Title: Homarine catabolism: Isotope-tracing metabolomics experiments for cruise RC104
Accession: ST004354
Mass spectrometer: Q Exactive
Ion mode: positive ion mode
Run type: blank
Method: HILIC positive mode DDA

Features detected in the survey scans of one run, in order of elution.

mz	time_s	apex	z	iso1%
117.1023	1077	8.4e3	-	-
106.0528	1077	7.9e3	-	-
259.0204	1078	8.0e3	-	-
470.9379	1078	7.7e3	-	-
244.1904	1078	6.0e3	-	-
73.0784	1080	8.9e3	-	-
144.0309	1080	8.5e3	-	-
208.1906	1080	6.6e3	-	-
90.0554	1080	6.4e3	-	-
118.1228	1080	5.8e3	-	-
74.0328	1081	9.8e3	-	-
280.9986	1081	8.2e3	-	-
226.1801	1081	7.5e3	-	-
101.0794	1081	6.8e3	-	-
200.0342	1081	6.6e3	-	-
253.9611	1081	6.2e3	-	-
167.1065	1081	5.9e3	-	-
525.8926	1082	1.3e4	-	-
123.0151	1082	1.0e4	-	-
648.8841	1082	8.7e3	-	-
156.0766	1082	6.8e3	-	-
229.1990	1082	6.7e3	-	-
274.2737	1084	1.3e4	-	-
253.9521	1084	9.9e3	-	-
324.2166	1084	8.8e3	-	-
285.9886	1084	7.4e3	-	-
110.0603	1084	6.7e3	-	-
142.0479	1085	2.0e4	-	-
97.0400	1085	1.2e4	-	-
319.1144	1085	9.5e3	-	-
178.9626	1085	8.1e3	-	-
398.9356	1085	6.5e3	-	-
192.9539	1085	5.6e3	-	-
109.0763	1086	8.3e3	-	-
294.9785	1086	8.0e3	-	-
196.9751	1086	7.3e3	-	-
141.0220	1086	6.4e3	-	-
241.9822	1086	6.0e3	-	-
126.0203	1086	6.0e3	-	-
203.0065	1086	5.6e3	-	-
88.0891	1088	8.2e3	-	-
375.1157	1088	6.8e3	-	-
259.0080	1088	6.7e3	-	-
241.9986	1088	5.9e3	-	-
232.1141	1088	5.7e3	-	-
75.0941	1089	8.4e3	-	-
162.1276	1089	6.9e3	-	-
181.9942	1091	9.0e3	-	-
206.9339	1092	9.9e3	-	-
315.9985	1092	8.6e3	-	-
544.9376	1092	8.3e3	-	-
95.0189	1092	6.9e3	-	-
361.9190	1092	5.8e3	-	-
103.5519	1092	5.6e3	-	-
91.0295	1095	2.3e4	-	-
142.0478	1095	1.2e4	-	-
178.1225	1095	1.0e4	-	-
225.9840	1095	8.3e3	-	-
163.5247	1095	7.9e3	-	-
168.0253	1095	6.1e3	-	-
304.9927	1096	8.0e3	-	-
122.6880	1098	1.5e4	-	-
123.3941	1098	1.4e4	-	-
301.9517	1098	9.5e3	-	-
199.1692	1098	7.7e3	-	-
179.0636	1098	7.6e3	-	-
142.1226	1098	7.5e3	-	-
144.0310	1098	7.5e3	-	-
164.6118	1098	7.1e3	-	-
247.1651	1098	6.9e3	-	-
289.9839	1098	6.7e3	-	-
101.0349	1099	9.8e3	-	-
649.8812	1099	9.1e3	-	-
238.9506	1099	5.7e3	-	-
74.5312	1101	8.4e3	-	-
454.9603	1101	8.1e3	-	-
118.1227	1101	7.3e3	-	-
384.4025	1102	7.8e3	-	-
280.0018	1102	7.1e3	-	-
500.9474	1102	7.0e3	-	-
122.9700	1102	6.3e3	-	-
344.9551	1104	8.0e3	-	-
226.1800	1104	7.5e3	-	-
256.9755	1104	6.9e3	-	-
95.0859	1105	9.4e3	-	-
308.9568	1105	8.7e3	-	-
499.9508	1105	7.7e3	-	-
98.9890	1105	6.3e3	-	-
352.2590	1105	5.9e3	-	-
520.3545	1105	5.6e3	-	-
151.1310	1106	1.1e4	-	-
288.9998	1106	9.2e3	-	-
165.1465	1106	8.7e3	-	-
163.0752	1106	6.7e3	-	-
664.8630	1106	6.6e3	-	-
182.0275	1108	6.8e3	-	-
203.0065	1109	7.6e3	-	-
142.0479	1111	1.5e4	-	-
544.9374	1111	9.9e3	-	-
125.0470	1111	9.6e3	-	-
243.2065	1111	8.0e3	-	-
312.0159	1111	7.8e3	-	-
184.0372	1111	6.5e3	-	-
167.0126	1111	6.4e3	-	-
88.0881	1111	6.3e3	-	-
647.8830	1112	1.3e4	-	-
300.9652	1112	6.8e3	-	-
259.0205	1112	6.0e3	-	-
234.1850	1113	9.7e3	-	-
150.0266	1113	7.7e3	-	-
413.9963	1113	7.6e3	-	-
144.1018	1113	6.3e3	-	-
642.8870	1115	9.1e3	-	-
409.9838	1115	8.5e3	-	-
252.1437	1115	7.4e3	-	-
229.1990	1115	6.4e3	-	-
99.0921	1115	5.9e3	-	-
663.8608	1116	1.0e4	-	-
74.0328	1116	9.5e3	-	-
112.0508	1116	8.1e3	-	-
289.9580	1116	7.5e3	-	-
374.9618	1116	6.3e3	-	-
199.9960	1116	5.6e3	-	-
123.3941	1118	1.1e4	-	-
147.1127	1118	1.0e4	-	-
192.9540	1118	9.5e3	-	-
195.0878	1118	7.0e3	-	-
127.0172	1118	6.9e3	-	-
244.9344	1118	6.5e3	-	-
142.0480	1119	1.7e4	-	-
229.9497	1119	1.2e4	-	-
648.8843	1119	8.0e3	-	-
200.0446	1119	6.9e3	-	-
123.0552	1119	6.1e3	-	-
331.0104	1119	5.7e3	-	-
436.3417	1120	9.6e3	-	-
181.9942	1120	8.9e3	-	-
84.0813	1120	8.3e3	-	-
353.9807	1120	6.7e3	-	-
128.0707	1120	6.4e3	-	-
203.9555	1120	6.1e3	-	-
237.0007	1122	1.2e4	-	-
525.8929	1122	1.1e4	-	-
140.0167	1122	8.0e3	-	-
294.9784	1122	7.8e3	-	-
197.9948	1122	6.8e3	-	-
75.0941	1123	1.1e4	-	-
73.0776	1123	7.7e3	-	-
102.0134	1123	6.9e3	-	-
123.3942	1125	1.2e4	-	-
354.9774	1125	9.5e3	-	-
216.0052	1125	7.6e3	-	-
315.9984	1126	7.4e3	-	-
141.0220	1126	6.7e3	-	-
122.9130	1126	5.9e3	-	-
345.9155	1127	9.5e3	-	-
87.0558	1127	8.5e3	-	-
213.2814	1127	6.2e3	-	-
83.0393	1129	8.8e3	-	-
88.0885	1129	8.6e3	-	-
415.9812	1129	8.2e3	-	-
253.9611	1129	6.5e3	-	-
370.9906	1129	5.6e3	-	-
142.0478	1130	1.3e4	-	-
123.0655	1130	1.0e4	-	-
295.9777	1130	7.8e3	-	-
259.0081	1130	7.2e3	-	-
112.0875	1130	6.8e3	-	-
289.9839	1130	6.6e3	-	-
163.5245	1130	6.4e3	-	-
247.1650	1132	1.4e4	-	-
223.0501	1132	8.8e3	-	-
180.9975	1132	7.8e3	-	-
99.0921	1132	7.6e3	-	-
330.9752	1132	6.7e3	-	-
181.1627	1132	6.7e3	-	-
226.0530	1132	6.1e3	-	-
543.9408	1133	9.2e3	-	-
125.1074	1133	8.9e3	-	-
132.1019	1133	8.2e3	-	-
128.9535	1134	2.9e4	-	-
202.9970	1134	2.0e4	-	-
244.0236	1134	1.8e4	-	-
156.0767	1134	1.4e4	-	-
224.9790	1134	1.3e4	-	-
142.0477	1134	1.1e4	-	-
184.0373	1134	8.3e3	-	-
234.1851	1134	7.6e3	-	-
200.0446	1134	6.4e3	-	-
105.0743	1134	6.1e3	-	-
158.9861	1134	6.0e3	-	-
144.0309	1136	1.2e4	-	-
117.0661	1136	9.0e3	-	-
649.8811	1136	8.0e3	-	-
226.1801	1136	7.7e3	-	-
238.9506	1136	7.6e3	-	-
374.9618	1136	6.4e3	-	-
241.9823	1136	5.6e3	-	-
142.1226	1137	8.2e3	-	-
188.9233	1137	8.1e3	-	-
